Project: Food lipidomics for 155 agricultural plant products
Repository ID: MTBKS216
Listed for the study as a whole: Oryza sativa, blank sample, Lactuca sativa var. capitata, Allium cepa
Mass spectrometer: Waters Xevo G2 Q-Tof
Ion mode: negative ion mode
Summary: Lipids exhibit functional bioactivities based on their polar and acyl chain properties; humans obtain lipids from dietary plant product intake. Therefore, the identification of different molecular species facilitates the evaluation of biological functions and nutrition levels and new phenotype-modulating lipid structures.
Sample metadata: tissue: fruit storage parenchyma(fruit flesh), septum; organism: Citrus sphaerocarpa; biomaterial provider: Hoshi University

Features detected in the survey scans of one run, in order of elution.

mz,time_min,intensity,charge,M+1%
774.6280,5.52,5.6e2,1,40
1016.6683,5.52,5.0e2,-,-
1002.7331,5.52,4.2e2,-,-
489.4348,5.52,3.4e2,-,-
857.6301,5.53,5.3e2,-,-
490.4368,5.53,1.9e2,-,-
1289.7852,5.53,1.7e2,-,-
516.4500,5.53,1.4e2,-,-
895.6665,5.53,4.4e2,-,-
142.8820,5.53,4.3e2,-,-
669.4539,5.53,5.8e2,1,40
693.4550,5.53,4.3e2,-,-
1001.7354,5.53,3.0e2,-,-
560.4863,5.53,2.6e2,-,-
844.5955,5.53,2.1e2,-,-
1018.6849,5.53,1.8e2,-,-
928.6994,5.53,1.2e2,-,-
1012.6118,5.53,1.1e2,-,-
299.2048,5.54,5.0e2,-,-
847.5985,5.54,1.1e2,-,-
696.4702,5.54,4.7e2,-,-
673.4761,5.54,3.7e2,-,-
801.5992,5.54,2.2e2,-,-
830.5822,5.54,2.2e2,-,-
921.7004,5.54,1.5e2,-,-
692.4296,5.55,4.6e2,-,-
894.6575,5.55,3.9e2,-,-
129.0176,5.55,2.1e2,-,-
192.0226,5.55,4.2e2,-,-
884.6358,5.55,2.2e2,-,-
187.9418,5.55,1.2e2,-,-
324.7090,5.55,1.2e2,-,-
1017.6809,5.55,3.7e2,-,-
648.4947,5.55,2.7e2,-,-
882.6125,5.55,2.6e2,-,-
485.2756,5.55,1.4e2,-,-
861.5934,5.55,1.2e2,-,-
855.6337,5.56,5.7e2,-,-
515.4449,5.56,3.8e2,-,-
868.6268,5.56,4.8e2,-,-
594.4350,5.56,4.3e2,-,-
857.6927,5.56,3.6e2,-,-
489.4323,5.56,3.2e2,-,-
183.9464,5.56,2.7e2,-,-
874.7073,5.57,4.6e2,1,47
594.4294,5.57,4.4e2,-,-
615.4634,5.57,1.6e2,-,-
641.4884,5.57,1.4e2,-,-
533.4448,5.58,5.8e2,-,-
864.6497,5.58,1.9e2,-,-
285.9457,5.58,1.4e2,-,-
107.0234,5.58,1.4e2,-,-
692.4126,5.58,4.4e2,-,-
322.7144,5.58,4.4e2,-,-
717.4425,5.58,2.8e2,-,-
858.6188,5.59,3.1e2,-,-
138.0215,5.59,2.8e2,-,-
124.0493,5.59,1.7e2,-,-
123.0574,5.59,1.1e2,-,-
872.6437,5.59,5.5e2,-,-
173.0132,5.59,4.4e2,-,-
620.4507,5.59,3.7e2,-,-
674.4863,5.59,1.4e2,-,-
884.6277,5.60,4.4e2,-,-
694.4420,5.60,2.3e2,-,-
876.7042,5.60,1.9e2,-,-
885.4898,5.60,1.1e2,-,-
144.8803,5.61,4.4e2,-,-
693.4516,5.61,4.3e2,-,-
896.6345,5.61,3.2e2,-,-
559.4637,5.61,2.9e2,-,-
136.0481,5.61,1.2e2,-,-
883.6238,5.61,1.6e2,-,-
714.6167,5.61,3.5e2,-,-
133.0127,5.62,5.5e2,-,-
669.4298,5.62,4.7e2,-,-
187.9447,5.62,2.9e2,-,-
732.6192,5.62,2.4e2,-,-
112.0112,5.62,1.0e2,-,-
905.7136,5.63,1.5e2,-,-
668.6193,5.63,3.9e2,-,-
101.9339,5.63,2.6e2,-,-
320.7131,5.64,5.1e2,-,-
115.0014,5.64,2.5e2,-,-
878.6772,5.64,1.8e2,-,-
797.4114,5.64,1.1e2,-,-
654.5867,5.64,2.8e2,-,-
830.5945,5.64,2.1e2,-,-
706.5905,5.64,2.4e2,-,-
916.6966,5.64,1.7e2,-,-
704.6059,5.65,4.3e2,-,-
698.4755,5.65,3.5e2,-,-
121.0412,5.65,2.9e2,-,-
899.6515,5.65,4.7e2,-,-
638.5941,5.66,3.8e2,-,-
888.7278,5.66,3.6e2,-,-
157.0540,5.66,1.1e2,-,-
903.6881,5.66,5.1e2,-,-
144.9213,5.66,3.5e2,-,-
136.0494,5.66,2.2e2,-,-
713.6225,5.66,4.7e2,-,-
173.0046,5.66,2.4e2,-,-
669.4472,5.67,5.7e2,-,-
876.6648,5.67,4.8e2,-,-
829.5994,5.67,2.3e2,-,-
856.6298,5.67,3.2e2,-,-
696.4723,5.68,4.1e2,-,-
713.6578,5.68,3.4e2,-,-
764.6552,5.68,2.4e2,-,-
697.6259,5.68,1.7e2,-,-
758.6477,5.68,3.6e2,-,-
142.8830,5.68,3.5e2,-,-
320.7165,5.68,3.5e2,-,-
765.6348,5.68,3.4e2,1,69
573.4849,5.68,1.8e2,-,-
765.6540,5.69,3.6e2,-,-
887.6820,5.69,3.4e2,-,-
698.4852,5.69,2.8e2,-,-
910.6725,5.69,2.1e2,-,-
899.6370,5.69,4.7e2,-,-
748.6212,5.69,4.4e2,-,-
192.0262,5.69,3.3e2,-,-
485.2895,5.69,2.1e2,-,-
782.5503,5.69,2.0e2,-,-
752.6275,5.69,1.5e2,-,-
775.6420,5.69,3.9e2,-,-
173.0095,5.69,2.8e2,-,-
159.9796,5.69,1.7e2,-,-
134.8979,5.69,1.2e2,-,-
778.5937,5.70,5.1e2,-,-
898.6315,5.70,4.3e2,-,-
877.6737,5.70,3.2e2,-,-
977.7402,5.70,2.8e2,-,-
1000.6876,5.70,1.5e2,-,-
794.6200,5.70,1.4e2,-,-
137.0084,5.70,1.1e2,-,-
874.6343,5.70,3.1e2,-,-
670.4552,5.70,2.1e2,-,-
901.6478,5.70,2.0e2,-,-
838.6192,5.71,1.4e2,-,-
769.6279,5.71,1.4e2,-,-
682.6285,5.71,3.4e2,-,-
750.6270,5.71,2.2e2,-,-
759.6704,5.71,2.2e2,-,-
813.6147,5.71,1.4e2,-,-
142.8784,5.72,1.7e2,-,-
855.6416,5.72,4.7e2,-,-
749.6387,5.72,2.0e2,-,-
285.9426,5.72,1.6e2,-,-
173.0105,5.73,2.8e2,-,-
114.9981,5.73,1.9e2,-,-
834.6186,5.73,1.6e2,-,-
769.6185,5.73,1.4e2,-,-
133.0381,5.73,1.1e2,-,-
1030.6978,5.73,4.6e2,-,-
860.6350,5.73,4.0e2,-,-
968.6867,5.73,2.0e2,-,-
124.0540,5.73,2.0e2,-,-
911.6489,5.73,1.7e2,-,-
129.0168,5.73,1.3e2,-,-
546.4582,5.74,5.9e2,-,-
976.7445,5.74,4.2e2,-,-
872.6991,5.74,4.0e2,-,-
873.6169,5.74,3.3e2,-,-
1063.7247,5.74,2.3e2,-,-
919.7162,5.74,2.2e2,-,-
696.4634,5.74,5.0e2,-,-
833.6053,5.74,3.1e2,-,-
121.0380,5.74,3.0e2,-,-
771.6511,5.74,2.0e2,-,-
740.6397,5.74,1.1e2,-,-
943.7535,5.74,1.2e2,-,-
320.7155,5.75,2.8e2,-,-
969.6677,5.75,2.3e2,-,-
164.8901,5.75,1.1e2,-,-
960.7086,5.75,2.3e2,-,-
802.5697,5.75,1.9e2,-,-
769.4309,5.75,1.9e2,-,-
148.0524,5.75,1.8e2,-,-
955.7103,5.75,1.4e2,-,-
835.6119,5.75,1.2e2,-,-
142.8805,5.76,2.2e2,-,-
146.0361,5.76,1.4e2,-,-
670.4595,5.76,1.4e2,-,-
1002.7580,5.76,5.8e2,-,-
133.0134,5.76,5.4e2,-,-
758.4607,5.76,2.0e2,-,-
130.0405,5.76,1.2e2,-,-
698.4869,5.77,2.4e2,-,-
762.6297,5.77,2.1e2,-,-
858.6330,5.77,2.1e2,-,-
968.6652,5.77,5.0e2,-,-
909.6764,5.77,3.3e2,-,-
761.6257,5.77,2.1e2,-,-
449.4417,5.77,3.4e2,-,-
1003.7715,5.77,3.1e2,-,-
873.6431,5.77,3.0e2,-,-
1032.6945,5.77,2.6e2,-,-
129.0195,5.77,2.2e2,-,-
788.6607,5.78,4.2e2,-,-
